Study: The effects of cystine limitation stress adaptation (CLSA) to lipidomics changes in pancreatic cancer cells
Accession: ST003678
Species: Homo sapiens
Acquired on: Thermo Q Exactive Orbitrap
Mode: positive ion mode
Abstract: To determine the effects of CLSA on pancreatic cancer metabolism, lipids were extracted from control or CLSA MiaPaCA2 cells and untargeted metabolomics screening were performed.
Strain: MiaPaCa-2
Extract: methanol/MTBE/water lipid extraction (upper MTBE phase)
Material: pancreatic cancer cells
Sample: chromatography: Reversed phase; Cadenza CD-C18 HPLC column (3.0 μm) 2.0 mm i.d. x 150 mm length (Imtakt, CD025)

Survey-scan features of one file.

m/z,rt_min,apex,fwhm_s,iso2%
520.3484,10.87,1.5e6,376,-
436.2909,10.87,1.2e6,319,-
432.2595,10.87,1.0e6,235,-
508.3120,10.87,9.4e5,87,-
330.2638,10.87,8.4e5,388,-
532.3483,10.87,6.9e5,65,-
548.3432,10.87,6.5e5,28,-
452.2855,10.87,6.2e5,37,-
506.2962,10.87,5.5e5,41,-
421.2990,10.87,5.5e5,20,-
388.3061,10.87,5.3e5,16,-
537.3466,10.87,5.1e5,19,-
347.2622,10.87,4.8e5,13,-
594.3848,10.87,4.7e5,48,-
502.3012,10.87,4.4e5,28,-
580.3693,10.87,3.4e5,23,-
536.3067,10.87,3.4e5,28,-
392.2644,10.92,2.2e6,382,-
430.3165,10.92,7.9e5,106,-
348.2744,10.92,7.9e5,140,-
610.3798,10.92,4.2e5,39,-
154.1591,10.92,4.1e5,26,-
199.1887,10.92,3.9e5,35,-
510.3275,10.92,3.6e5,26,-
507.3361,10.92,3.3e5,15,-
183.1858,10.92,3.3e5,39,-
304.2118,10.97,1.7e6,481,-
322.2224,10.97,1.0e6,340,-
458.3114,10.97,6.9e5,87,-
333.2466,10.97,4.4e5,18,-
538.3586,10.97,4.1e5,34,-
240.2322,11.01,4.6e5,53,-
168.1384,11.01,4.5e5,11,-
377.2726,11.01,4.2e5,13,-
223.0965,11.01,4.0e5,47,-
169.1701,11.01,3.6e5,28,-
487.3818,11.05,1.3e6,9,-
202.1802,11.05,5.2e5,19,-
166.1228,11.05,4.7e5,30,-
284.2947,11.09,9.2e5,14,-
199.1806,11.09,4.2e5,15,-
411.4310,11.12,1.8e6,16,-
429.2401,11.20,4.8e6,14,-
840.6348,11.20,3.0e6,12,-
854.6497,11.20,2.0e6,14,-
391.0376,11.20,1.7e6,9,-
435.3218,11.20,1.7e6,9,-
576.4994,11.20,7.6e5,14,-
279.1590,11.23,5.9e6,14,-
819.5173,11.23,5.2e6,12,-
209.0809,11.23,3.5e6,9,-
167.0335,11.23,2.6e6,9,-
191.0703,11.23,7.7e5,16,-
271.1539,11.23,7.0e5,20,-
882.6817,11.26,4.6e6,12,-
318.3928,11.26,4.9e5,8,-
534.4524,11.28,7.8e5,16,-
868.6662,11.30,1.2e6,9,-
420.3320,11.35,9.5e5,209,-
449.2943,11.35,6.5e5,29,-
289.1646,11.35,6.5e5,46,-
298.3105,11.38,7.8e5,21,-
471.4523,11.38,6.5e5,12,-
256.1544,11.38,5.1e5,27,-
230.1389,11.38,5.0e5,15,-
199.1887,11.38,4.5e5,32,-
223.0965,11.38,3.9e5,26,-
171.1017,11.42,7.0e5,34,-
370.3317,11.42,5.9e5,17,-
258.2065,11.42,3.5e5,30,-
540.4262,11.47,6.0e6,12,-
416.3736,11.47,1.8e6,13,-
487.3822,11.47,1.2e6,18,-
358.3316,11.47,8.7e5,35,-
386.2902,11.47,7.6e5,134,-
376.1967,11.47,7.0e5,74,-
173.2094,11.47,6.9e5,27,-
409.2719,11.47,6.1e5,12,-
337.2051,11.47,5.3e5,11,-
170.0894,11.47,3.9e5,48,-
560.3794,11.47,3.5e5,29,-
342.2274,11.52,7.9e5,32,-
722.4315,11.52,6.4e5,11,-
283.1539,11.52,4.0e5,13,-
387.2573,11.52,3.4e5,17,-
413.4466,11.56,2.5e6,10,-
399.4310,11.56,1.9e6,13,-
295.2631,11.56,1.1e6,21,-
371.3997,11.56,8.4e5,10,-
328.2483,11.56,7.5e5,94,-
385.4150,11.56,6.0e5,10,-
334.2588,11.56,4.9e5,28,-
552.3379,11.60,4.7e5,59,-
414.3943,11.60,4.4e5,18,-
406.2073,11.60,3.6e5,48,-
442.4256,11.63,8.4e5,31,-
153.0911,11.63,6.3e5,225,-
300.1806,11.63,5.8e5,99,-
400.3786,11.63,5.6e5,25,-
516.3536,11.63,3.4e5,30,-
314.1962,11.68,6.2e5,70,-
314.2689,11.68,4.3e5,31,-
335.2259,11.68,3.5e5,17,-
428.3007,11.68,3.4e5,30,-
273.1695,11.68,3.4e5,24,-
144.1748,11.73,5.8e6,12,-
348.2381,11.73,2.5e6,316,-
484.1639,11.73,1.9e6,11,-
486.1614,11.73,1.6e6,11,-
536.3435,11.73,1.4e6,313,-
246.1337,11.73,9.8e5,290,-
244.1544,11.73,7.8e5,256,-
377.2367,11.73,5.3e5,139,-
264.1443,11.73,4.9e5,13,-
347.2260,11.73,4.8e5,77,-
168.1384,11.73,4.6e5,36,-
307.1945,11.73,4.2e5,40,-
450.2335,11.73,3.6e5,48,-
367.3361,11.78,1.5e6,10,-
406.2436,11.78,1.3e6,87,-
274.2013,11.78,1.1e6,134,-
432.2595,11.78,7.9e5,280,-
464.3871,11.78,5.7e5,18,-
342.2639,11.78,4.7e5,70,-
466.3013,11.78,4.0e5,66,-
269.0995,11.78,3.9e5,30,-
546.3638,11.78,3.5e5,88,-
338.3417,11.81,3.2e6,18,-
420.2964,11.81,1.8e6,137,-
330.2275,11.81,1.7e6,318,-
439.4624,11.81,1.3e6,12,-
372.2745,11.81,1.2e6,311,-
506.3329,11.81,1.0e6,131,-
363.2210,11.81,8.1e5,94,-
425.4468,11.81,7.6e5,9,-
452.2856,11.81,5.3e5,121,-
320.2432,11.81,5.1e5,23,-
155.1067,11.81,4.9e5,17,-
375.2122,11.81,3.7e5,13,-
338.2842,11.85,4.9e6,10,-
448.2907,11.85,2.8e6,313,-
420.2593,11.85,2.7e6,318,-
344.2432,11.85,2.0e6,42,-
318.2275,11.85,1.7e6,137,-
436.2910,11.85,1.3e6,37,-
419.2840,11.85,1.3e6,311,-
374.2902,11.85,1.1e6,318,-
358.2225,11.85,9.2e5,250,-
508.3120,11.85,8.6e5,71,-
405.2681,11.85,8.2e5,37,-
433.2993,11.85,7.6e5,18,-
375.2574,11.85,7.6e5,104,-
366.2488,11.85,7.1e5,40,-
534.3277,11.85,6.2e5,75,-
328.2119,11.85,5.9e5,37,-
462.2704,11.85,5.7e5,35,-
548.3433,11.85,5.6e5,34,-
550.3226,11.85,5.5e5,23,-
594.3845,11.85,4.9e5,18,-
235.1693,11.85,4.6e5,64,-
422.3115,11.85,4.1e5,73,-
318.2640,11.85,3.9e5,31,-
424.2907,11.85,3.6e5,64,-
423.2785,11.85,3.5e5,92,-
248.1856,11.85,3.4e5,56,-
376.2331,11.88,3.1e6,318,-
379.2159,11.88,1.1e6,72,-
308.2068,11.88,1.0e6,283,-
446.2753,11.88,8.0e5,74,-
350.2174,11.88,7.7e5,118,-
397.1833,11.88,7.0e5,17,-
457.2045,11.88,6.6e5,15,-
394.2437,11.88,6.4e5,100,-
380.2645,11.88,6.2e5,108,-
323.1895,11.88,6.1e5,46,-
353.1571,11.88,4.7e5,15,-
365.2367,11.88,4.6e5,121,-
592.3691,11.88,4.6e5,59,-
346.1860,11.88,4.5e5,69,-
341.1574,11.88,4.5e5,35,-
515.2466,11.88,3.9e5,20,-
416.2278,11.88,3.4e5,29,-
278.1599,11.94,2.9e6,59,-
341.3048,11.94,2.6e6,11,-
408.2230,11.94,2.1e6,22,-
436.2543,11.94,1.8e6,55,-
452.2492,11.94,1.7e6,46,-
348.2018,11.94,1.4e6,298,-
335.1895,11.94,1.2e6,30,-
782.6355,11.94,1.2e6,11,-
364.1967,11.94,1.2e6,44,-
450.2701,11.94,1.2e6,290,-
418.2437,11.94,8.8e5,244,-
405.3007,11.94,7.9e5,20,-
434.2388,11.94,7.8e5,37,-
324.2017,11.94,7.3e5,30,-
350.1810,11.94,7.1e5,17,-
390.2124,11.94,7.0e5,44,-
482.2600,11.94,6.8e5,17,-
492.2805,11.94,6.8e5,65,-
